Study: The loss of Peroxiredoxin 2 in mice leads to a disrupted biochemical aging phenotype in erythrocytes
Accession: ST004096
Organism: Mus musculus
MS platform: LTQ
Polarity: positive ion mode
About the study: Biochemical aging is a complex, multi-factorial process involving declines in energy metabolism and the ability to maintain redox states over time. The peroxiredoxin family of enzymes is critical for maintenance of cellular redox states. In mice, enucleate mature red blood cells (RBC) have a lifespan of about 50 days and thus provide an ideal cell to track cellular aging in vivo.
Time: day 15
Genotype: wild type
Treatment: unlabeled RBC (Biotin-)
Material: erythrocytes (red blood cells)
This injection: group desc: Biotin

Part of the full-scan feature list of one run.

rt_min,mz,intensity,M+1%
4.63,332.0,2.8e5,-
4.63,314.2,2.4e5,-
4.63,268.2,2.0e5,-
4.63,336.2,1.4e5,-
4.63,315.2,1.4e5,-
4.63,269.2,1.1e5,31
4.63,330.2,1.1e5,-
4.67,615.3,3.1e5,39
4.68,223.0,3.2e5,17
4.72,585.4,9.3e4,-
4.73,595.1,9.3e4,-
4.74,594.2,1.1e5,-
4.74,611.8,2.3e5,55
4.74,603.0,1.8e5,41
4.74,749.2,9.6e4,-
4.76,620.5,1.6e5,50
4.76,622.5,1.3e5,28
4.76,629.5,2.0e5,-
4.76,630.4,1.3e5,54
4.77,638.3,1.8e5,-
4.77,639.4,1.7e5,-
4.77,528.2,9.0e4,37
4.78,647.1,2.6e5,-
4.78,648.0,2.4e5,55
4.78,549.6,1.5e5,-
4.78,804.4,1.2e5,32
4.78,657.0,1.1e5,-
4.78,664.7,2.4e5,-
4.78,556.8,1.7e5,-
4.78,550.4,1.6e5,-
4.78,826.3,1.2e5,-
4.78,657.9,1.1e5,-
4.78,811.1,1.1e5,-
4.78,171.2,9.8e4,-
4.78,815.2,9.2e4,39
4.79,665.6,2.4e5,58
4.79,564.2,2.3e5,-
4.79,557.7,1.6e5,49
4.79,669.9,1.5e5,47
4.79,661.3,1.3e5,63
4.79,663.0,1.1e5,-
4.79,682.9,1.0e5,-
4.79,158.2,9.9e4,-
4.80,572.4,3.6e5,53
4.80,682.3,2.8e5,-
4.80,674.5,2.7e5,56
4.80,565.1,2.4e5,42
4.80,673.5,2.2e5,-
4.80,678.8,1.9e5,35
4.80,571.6,1.8e5,-
4.80,660.0,9.3e4,-
4.80,561.5,8.9e4,-
4.80,671.9,8.8e4,-
4.80,579.5,4.3e5,-
4.80,691.1,3.3e5,-
4.80,692.1,2.5e5,-
4.80,693.1,2.2e5,-
4.80,256.0,2.0e5,-
4.80,684.3,1.5e5,-
4.80,680.8,1.3e5,-
4.80,244.2,1.3e5,-
4.80,685.2,1.0e5,66
4.80,581.5,9.5e4,56
4.80,848.3,9.2e4,-
4.80,688.6,8.7e4,-
4.80,576.9,8.7e4,-
4.80,849.6,8.7e4,58
4.81,594.4,3.0e5,56
4.81,587.1,3.0e5,44
4.81,708.7,2.6e5,-
4.81,588.1,2.5e5,-
4.81,586.3,2.4e5,-
4.81,602.0,2.3e5,-
4.81,709.6,2.2e5,-
4.81,710.6,1.9e5,-
4.81,701.9,1.8e5,55
4.81,578.9,1.5e5,-
4.81,583.6,1.4e5,-
4.81,705.4,1.3e5,-
4.81,870.4,9.7e4,-
4.81,689.7,9.1e4,-
4.82,614.3,3.1e5,-
4.82,601.7,2.9e5,-
4.82,593.6,2.5e5,-
4.82,718.6,2.5e5,66
4.82,711.1,1.6e5,-
4.82,714.1,1.5e5,21
4.82,598.1,1.4e5,-
4.82,448.2,1.1e5,-
4.82,599.0,1.1e5,47
4.82,616.3,2.8e6,42
4.82,609.1,3.1e5,-
4.82,726.3,2.4e5,40
4.82,610.0,2.3e5,50
4.82,602.7,2.2e5,44
4.82,736.1,2.0e5,-
4.82,731.6,1.4e5,46
4.82,613.5,1.2e5,-
4.82,716.1,1.1e5,-
4.82,724.8,1.1e5,-
